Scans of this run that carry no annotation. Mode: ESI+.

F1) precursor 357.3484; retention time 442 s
(357.353 100); (280.269 14); (245.232 8); (139.111 2); (117.072 2); (107.084 9); (83.088 7); (73.049 1); (70.068 2); (69.070 11); (60.084 42); (43.058 2); (41.042 3)

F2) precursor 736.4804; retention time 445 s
(461.200 5); (439.208 88); (385.157 9); (383.151 45); (383.122 5); (320.265 14); (298.271 100); (298.218 24); (281.254 14); (281.243 16); (280.261 72); (263.237 18); (245.249 5); (245.227 16); (233.079 12); (203.107 10); (200.165 10); (189.165 6); (184.172 9); (151.077 9); (121.097 11); (81.070 6)

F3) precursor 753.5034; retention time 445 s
(461.177 3); (440.207 6); (439.218 18); (439.186 5); (383.178 3); (383.163 6); (383.142 9); (298.273 100); (297.260 3); (281.260 2); (281.246 11); (280.263 41); (263.242 9); (263.232 6); (245.227 9); (219.066 3); (214.185 4); (200.162 6); (179.176 3); (167.137 4); (161.129 4); (149.132 5)

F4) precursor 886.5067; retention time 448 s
(886.494 11); (869.517 12); (721.418 12); (577.367 15); (455.175 11); (416.319 23); (415.322 100); (398.314 12); (397.311 67); (379.297 9); (309.130 48); (293.121 43); (275.112 9); (273.094 11); (271.208 19); (257.104 11); (253.194 13); (239.091 10); (207.063 13); (147.065 22); (129.056 19); (85.029 8)

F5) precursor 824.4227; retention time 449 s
(824.425 12); (810.567 18); (705.337 11); (705.321 17); (687.306 27); (603.268 15); (585.245 75); (483.185 39); (483.158 5); (451.155 33); (423.180 23); (359.125 4); (337.107 15); (323.132 11); (321.109 100); (301.146 14); (297.111 18); (199.076 4); (179.069 11); (163.075 21); (161.056 8); (131.047 5)

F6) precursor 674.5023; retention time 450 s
(674.502 100); (657.496 8); (657.467 33); (621.420 8); (574.292 5); (348.301 15); (309.183 4); (287.263 7); (177.110 4); (162.062 3); (133.085 21); (117.092 1); (99.118 5); (89.065 7); (89.056 4); (71.087 3); (45.038 3)

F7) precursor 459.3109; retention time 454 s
(441.318 52); (441.297 100); (423.312 6); (423.281 3); (387.322 3); (201.169 5); (167.072 53); (161.096 5); (149.133 2); (143.069 4); (135.044 2); (133.101 3); (121.101 4); (113.025 24); (105.071 4); (95.086 6)

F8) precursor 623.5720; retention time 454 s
(482.328 6); (326.302 5); (324.296 7); (324.278 8); (308.293 100); (307.266 10); (298.273 63); (291.269 37); (281.250 10); (280.264 57); (273.264 6); (273.253 7); (263.231 36); (245.226 23); (179.146 6); (172.132 6); (165.133 10); (163.151 6); (156.138 15); (155.104 8); (109.101 11); (95.084 9)

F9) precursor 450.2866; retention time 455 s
(391.232 12); (181.084 67); (163.069 4); (149.129 8); (147.080 55); (133.063 100); (132.056 7); (119.084 19); (107.049 29); (105.071 10); (105.067 6)

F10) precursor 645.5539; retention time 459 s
(610.368 4); (349.308 4); (349.285 11); (348.284 94); (348.246 5); (347.269 14); (346.274 3); (320.256 100); (308.297 3); (302.247 2); (291.271 2)

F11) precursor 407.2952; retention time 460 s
(351.121 43); (339.123 23); (333.112 100); (301.096 18); (287.112 12); (281.153 22); (269.109 12); (249.092 11); (235.107 14); (223.106 11); (213.095 27); (199.111 15); (197.101 20); (195.082 14); (185.099 19); (179.045 12); (173.092 13); (159.119 17); (153.019 81); (133.105 15); (95.086 10); (71.088 12)

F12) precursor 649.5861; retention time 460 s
(613.471 2); (437.335 3); (391.323 3); (325.294 10); (324.288 100); (323.266 5); (308.270 2); (307.265 33); (289.231 2); (271.243 4); (195.142 4); (195.067 6); (177.059 4); (145.026 2); (135.117 3); (133.099 2); (109.100 4)

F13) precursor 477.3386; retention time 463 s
(477.341 100); (424.293 19); (221.146 14); (149.022 11); (105.073 19); (81.076 4)

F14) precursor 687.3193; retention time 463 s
(669.429 6); (607.489 8); (585.240 10); (483.182 100); (483.153 8); (468.145 8); (451.178 10); (451.152 81); (421.137 6); (419.125 8); (404.112 6); (359.148 10); (346.267 30); (322.118 29); (321.111 31); (297.123 18); (291.097 8); (289.081 25); (199.074 14); (161.059 10); (137.061 17); (107.046 6)

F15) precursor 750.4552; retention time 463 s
(750.444 15); (733.444 5); (732.482 3); (438.192 10); (437.196 100); (437.165 4); (427.376 4); (381.134 16); (351.129 7); (297.241 25); (291.235 8); (279.232 19); (240.239 6); (205.102 3); (205.085 5); (203.105 6); (184.066 4); (183.142 3); (171.107 3); (131.079 3)

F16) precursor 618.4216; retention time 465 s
(618.424 100); (447.250 9); (409.293 12); (348.280 11); (320.265 22); (293.217 3); (291.232 8); (177.118 2); (149.099 2); (133.087 8); (129.050 2); (89.062 4); (81.068 5); (73.033 8)

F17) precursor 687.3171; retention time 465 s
(669.480 3); (669.409 13); (651.429 10); (585.251 9); (483.176 72); (470.164 11); (455.184 11); (451.154 100); (423.143 3); (359.133 2); (324.286 5); (322.124 15); (321.116 7); (321.096 7); (289.090 8); (261.089 2); (163.072 3); (161.060 7); (137.059 17); (109.062 4)

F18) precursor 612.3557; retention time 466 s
(612.353 100); (357.064 40); (325.140 16); (281.050 5); (269.004 5); (251.111 19); (223.131 9); (193.088 12); (189.090 12); (171.082 4); (163.079 19); (159.085 8); (147.079 7); (133.064 38); (119.087 24); (109.105 9); (105.066 6); (81.036 5)

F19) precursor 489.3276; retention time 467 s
(471.347 30); (210.110 100); (182.080 19); (147.115 8); (133.105 36); (105.068 21); (95.088 7); (83.091 25); (69.074 6)

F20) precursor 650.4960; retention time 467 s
(650.503 100); (619.246 5); (615.400 5); (559.219 7); (353.139 4); (327.254 7); (324.292 13); (147.115 1); (133.101 1); (121.103 2); (114.130 2)

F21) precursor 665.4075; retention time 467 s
(665.402 100); (650.471 33); (435.334 27); (381.392 4); (353.142 8); (324.286 16); (195.064 14); (189.165 12); (177.050 20); (137.134 5); (119.084 2)

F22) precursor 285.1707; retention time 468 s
(253.220 3); (225.099 4); (203.093 26); (182.071 2); (137.007 5); (135.121 6); (133.097 4); (129.068 2); (121.013 100); (119.000 46); (109.100 4); (107.084 4); (104.982 15); (97.100 3); (95.089 9); (79.055 7); (75.029 11); (69.072 3); (61.012 3); (57.071 3); (55.057 3); (43.059 3)

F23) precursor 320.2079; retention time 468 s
(320.208 17); (285.170 100); (203.093 57); (137.009 8); (121.013 94); (118.995 9); (104.980 2); (103.056 3); (81.073 4)

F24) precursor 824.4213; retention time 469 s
(824.419 2); (705.320 2); (525.233 34); (423.180 35); (392.165 10); (339.117 4); (321.113 100); (311.161 8); (303.103 9); (290.085 3); (289.079 4); (275.111 3); (265.127 5); (211.138 4); (210.152 2); (177.052 8); (175.045 10); (175.028 3); (161.057 5)

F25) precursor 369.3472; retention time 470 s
(369.344 19); (358.377 12); (324.294 88); (307.280 17); (307.268 100); (305.232 17); (167.145 8); (166.123 30); (149.135 4); (123.119 11); (109.100 7); (97.099 6); (95.087 38); (85.100 6); (83.093 12); (83.049 9); (81.071 20); (69.070 3); (57.073 17); (46.067 28)

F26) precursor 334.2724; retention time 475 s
(334.276 100); (100.116 20); (95.092 10); (77.037 4)

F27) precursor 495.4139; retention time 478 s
(495.408 20); (280.272 5); (263.241 17); (228.236 90); (216.166 24); (216.156 4); (198.150 100); (180.140 16); (152.140 7); (135.119 16); (109.099 6); (107.090 6); (83.086 5); (69.072 5)

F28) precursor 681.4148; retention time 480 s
(681.406 100); (664.427 2); (663.633 9); (663.462 2); (663.398 1); (645.630 27); (627.631 2); (621.393 1); (603.419 1); (603.389 2); (589.329 1); (527.316 4); (467.291 1); (381.386 11); (364.361 2); (352.254 4); (306.242 1); (277.220 1); (194.115 4); (165.113 3); (100.112 2); (81.019 1)

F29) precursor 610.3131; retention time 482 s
(592.433 16); (531.264 45); (401.001 13); (400.984 13); (355.069 100); (314.338 9); (285.343 22); (284.331 54); (281.052 49); (267.000 16); (243.102 15); (221.092 7); (221.082 14); (177.053 13); (155.104 16); (133.066 15); (129.061 7); (119.087 100); (101.027 13); (80.052 62); (73.045 6)

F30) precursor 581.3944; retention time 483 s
(517.370 100); (209.131 64); (169.096 19); (135.074 17); (109.105 15)

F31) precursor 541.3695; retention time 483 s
(505.378 100); (314.346 59); (159.119 42); (137.125 39); (123.115 12); (102.131 45); (97.067 11)

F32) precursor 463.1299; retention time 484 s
(371.107 3); (371.094 4); (355.069 29); (341.022 11); (297.084 28); (281.052 100); (266.998 19); (265.021 9); (250.962 4); (248.986 6); (225.049 3); (223.062 44); (207.032 72); (191.007 7); (167.054 3); (149.042 14); (147.118 3); (147.064 2); (73.047 9)

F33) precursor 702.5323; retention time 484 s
(685.454 12); (684.610 24); (684.583 8); (667.638 15); (667.600 23); (666.624 48); (666.590 100); (503.284 35); (441.331 9); (425.324 31); (402.346 38); (401.371 12); (401.349 15); (386.330 9); (385.328 56); (384.332 22); (384.318 12); (377.294 12); (177.107 9); (133.087 22); (105.072 12); (89.058 13)

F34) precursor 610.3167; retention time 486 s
(531.289 43); (531.273 12); (531.255 12); (400.997 27); (397.206 15); (397.188 7); (355.070 100); (339.350 13); (333.250 6); (333.233 9); (307.117 6); (281.053 6); (281.039 6); (263.123 17); (243.100 8); (221.088 20); (147.059 6); (135.079 9); (133.062 13); (119.085 93); (111.043 7); (80.049 59)

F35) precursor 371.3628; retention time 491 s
(355.100 20); (355.062 85); (291.268 18); (281.053 51); (266.995 100); (250.960 31); (248.984 40); (221.186 21); (183.142 10); (129.054 12); (109.099 23); (95.083 14); (93.068 3); (91.053 14); (73.047 61); (67.055 18); (60.082 3); (57.073 3); (55.055 3); (46.067 15)

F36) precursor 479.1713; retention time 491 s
(462.384 38); (443.418 37); (426.327 18); (285.100 45); (259.089 21); (231.083 100); (205.073 25); (202.053 19); (163.054 28); (139.069 16); (139.057 16); (123.027 5); (105.068 14)

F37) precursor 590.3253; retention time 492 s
(573.394 16); (573.329 3); (573.304 2); (573.283 24); (555.388 6); (555.295 16); (537.361 4); (373.186 10); (313.273 100); (291.242 3); (278.250 6); (227.140 3); (195.033 3); (183.098 3); (177.114 5); (155.069 2); (137.098 2); (111.045 4); (109.102 2); (95.088 3); (89.062 2); (81.071 4)

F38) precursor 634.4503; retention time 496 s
(634.447 100); (381.185 13); (380.189 33); (355.180 4); (355.116 13); (336.328 21); (334.174 21); (318.206 8); (299.151 12); (280.255 4); (163.158 3); (151.112 8); (133.082 8); (123.119 3); (95.086 13)

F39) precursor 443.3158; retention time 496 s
(425.305 100); (357.248 5); (343.229 6); (263.168 3); (249.148 3); (237.149 4); (235.132 4); (223.135 4); (221.117 3); (209.117 3); (203.180 3); (195.102 4); (181.085 4); (167.070 97); (153.055 5); (147.117 5); (135.045 3); (133.100 6); (113.024 40); (109.103 3); (95.086 3); (79.055 3)

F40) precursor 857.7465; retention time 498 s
(718.117 7); (579.004 17); (578.985 8); (578.492 72); (578.376 31); (577.372 10); (550.416 6); (439.366 23); (438.863 64); (438.354 5); (436.258 3); (308.240 6); (299.739 29); (299.237 100); (290.203 3); (289.202 3); (289.191 6); (261.197 6)

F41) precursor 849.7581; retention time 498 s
(571.004 50); (570.503 100); (439.893 9); (431.361 11); (430.871 20); (291.249 32); (280.264 7)

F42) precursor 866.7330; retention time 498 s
(813.560 8); (587.998 6); (587.985 13); (587.477 46); (569.424 6); (447.850 58); (446.441 8); (337.189 100); (336.190 8); (336.149 22); (307.726 5); (303.242 7); (302.245 92); (294.134 5); (280.257 7); (279.263 13); (263.158 9); (262.230 4); (245.225 8); (207.106 17); (194.157 6); (107.085 4)

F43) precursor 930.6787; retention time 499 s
(912.661 12); (877.647 12); (859.514 12); (651.424 20); (651.381 5); (651.275 3); (372.156 67); (371.152 19); (370.165 8); (336.182 100); (294.134 3); (205.050 3); (184.024 2)

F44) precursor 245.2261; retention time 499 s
(189.160 9); (175.148 46); (163.151 9); (161.132 44); (147.115 30); (135.117 11); (133.100 54); (131.080 9); (121.101 39); (119.084 47); (117.070 23); (107.085 32); (105.070 90); (95.085 66); (93.071 66); (91.055 100); (81.070 44); (79.055 52); (77.039 24); (67.055 42); (65.039 11); (41.043 9)

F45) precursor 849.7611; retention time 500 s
(571.013 59); (570.506 100); (552.305 15); (481.292 74); (440.375 7); (439.886 7); (431.383 3); (431.362 10); (430.872 74); (291.250 32)

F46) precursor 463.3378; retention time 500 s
(463.331 100); (355.223 37); (355.074 37); (207.024 21); (109.102 5)

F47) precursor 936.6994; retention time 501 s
(724.662 8); (724.623 12); (724.584 12); (657.468 18); (657.425 28); (639.414 64); (601.390 30); (601.366 53); (583.367 28); (545.346 14); (545.309 100); (527.290 32); (489.250 17); (489.230 29); (471.246 37); (433.191 13); (415.179 38); (379.250 12); (378.180 24); (323.186 50); (267.123 39); (245.223 7)

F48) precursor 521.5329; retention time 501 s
(280.265 16); (263.239 19); (245.226 8); (242.248 100); (161.132 3); (147.116 2); (123.117 2); (121.103 2); (109.103 4); (95.087 5); (83.086 2); (81.071 3)

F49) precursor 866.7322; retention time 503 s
(727.606 4); (727.092 4); (587.976 20); (587.477 49); (587.360 4); (448.353 16); (447.850 38); (447.344 3); (446.851 8); (338.195 16); (337.192 100); (336.186 17); (308.224 3); (307.722 11); (307.218 13); (279.255 5); (263.228 3); (263.171 5); (262.225 6); (240.088 3); (198.047 3); (184.170 4)

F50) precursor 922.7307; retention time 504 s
(922.727 4); (869.581 3); (643.484 19); (643.461 14); (643.427 5); (643.365 3); (586.974 3); (364.220 100); (318.214 15); (307.222 3)

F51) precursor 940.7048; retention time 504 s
(940.699 7); (905.690 6); (905.629 4); (887.582 6); (869.559 4); (661.480 6); (661.436 26); (661.372 5); (660.453 4); (615.441 23); (482.291 9); (481.292 13); (383.180 3); (382.192 68); (381.207 24); (380.193 8); (336.185 100); (335.173 3); (334.171 6); (294.123 7); (238.070 3); (184.026 3)

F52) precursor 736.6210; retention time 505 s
(736.614 13); (439.384 6); (439.366 13); (439.356 10); (439.331 15); (411.364 16); (411.200 9); (393.358 15); (280.261 100); (263.236 57); (245.223 50); (229.190 7); (207.174 7); (203.177 20); (191.179 9); (189.163 8); (175.150 8); (173.017 4); (170.151 4); (163.152 8); (149.134 8); (95.084 6)

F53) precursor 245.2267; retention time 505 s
(245.224 89); (189.165 21); (175.148 36); (163.150 23); (161.131 55); (149.134 13); (147.114 45); (135.117 14); (133.100 58); (121.100 35); (119.085 65); (109.099 10); (107.086 34); (105.069 83); (95.085 33); (93.070 56); (91.055 100); (81.070 43); (79.055 54); (77.040 21); (69.071 14); (67.056 45)

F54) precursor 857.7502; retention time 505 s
(852.511 9); (718.614 7); (579.279 10); (579.009 6); (578.989 19); (578.494 54); (439.366 26); (438.866 79); (437.460 2); (299.736 29); (299.237 100)

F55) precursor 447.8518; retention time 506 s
(355.062 8); (337.194 100); (336.180 13); (226.079 7); (198.045 10); (187.146 6); (185.041 16); (184.030 35); (170.012 20); (164.122 7); (155.994 7); (149.101 14); (142.988 7); (135.117 7); (126.098 12); (125.098 6); (121.062 6); (119.048 6); (107.047 8); (81.073 12); (72.047 6); (67.058 11)

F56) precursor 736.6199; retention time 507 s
(719.539 6); (719.508 11); (457.383 9); (457.353 7); (457.292 17); (439.368 20); (439.348 14); (411.362 28); (410.309 9); (409.303 9); (393.347 12); (327.267 6); (280.264 100); (263.237 50); (245.228 16); (207.178 7); (191.174 10); (189.167 6); (179.181 6); (147.120 7); (95.083 8); (81.071 6)

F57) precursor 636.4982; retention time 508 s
(601.432 11); (601.385 8); (457.448 7); (457.419 28); (439.420 17); (439.402 18); (421.405 100); (403.395 14); (395.407 13); (395.387 21); (385.394 10); (361.341 34); (357.286 20); (357.232 17); (357.130 7); (345.352 9); (339.316 11); (263.231 9); (203.177 7); (123.119 12); (109.103 14); (95.088 16)

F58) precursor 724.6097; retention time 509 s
(707.531 2); (445.338 4); (427.341 100); (409.330 46); (353.305 9); (335.292 2); (307.297 2); (280.262 8); (263.232 7); (245.227 4)

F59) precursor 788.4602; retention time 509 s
(788.453 28); (753.517 8); (753.414 6); (735.506 6); (609.382 7); (509.372 17); (509.346 31); (509.311 17); (509.216 6); (507.266 5); (441.322 4); (429.324 100); (427.337 9); (411.317 41); (411.288 10); (285.284 14); (280.259 5); (263.241 5); (163.061 6); (145.051 10); (123.116 8); (95.087 10)

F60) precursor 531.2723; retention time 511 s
(531.268 6); (496.398 2); (495.428 17); (280.258 6); (263.140 9); (243.096 3); (145.099 3); (135.078 2); (133.065 25); (121.099 2); (119.085 100); (107.085 3); (105.074 3); (91.055 4); (69.073 3)

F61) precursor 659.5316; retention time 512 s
(659.534 34); (641.597 10); (641.505 6); (641.425 10); (624.502 6); (380.280 31); (380.257 7); (380.210 15); (380.190 72); (334.276 27); (334.182 100); (332.159 10); (318.228 9); (302.255 9); (238.137 15); (222.149 71); (193.142 38); (192.134 13); (183.134 8); (164.107 6); (159.117 5); (94.026 4)

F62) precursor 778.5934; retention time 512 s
(778.592 43); (743.551 21); (725.502 21); (499.386 17); (499.335 41); (499.273 46); (499.235 17); (481.368 34); (481.336 51); (453.329 69); (393.318 21); (375.295 35); (280.261 100); (269.233 4); (263.240 76); (236.176 16); (215.147 15); (213.163 11); (145.107 6); (133.104 12); (85.077 5); (81.070 9)

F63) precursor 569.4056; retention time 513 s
(569.409 100); (567.705 2); (302.244 20); (302.225 4); (290.236 4); (133.062 1); (121.103 3)

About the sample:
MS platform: TripleTOF 5600
Study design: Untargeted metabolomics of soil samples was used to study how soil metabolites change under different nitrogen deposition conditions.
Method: positive mode, TripleTOF 5600
Run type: pooled QC
Title: Nitrogen deposition soil samples
Keywords: untargeted soil metabolomics
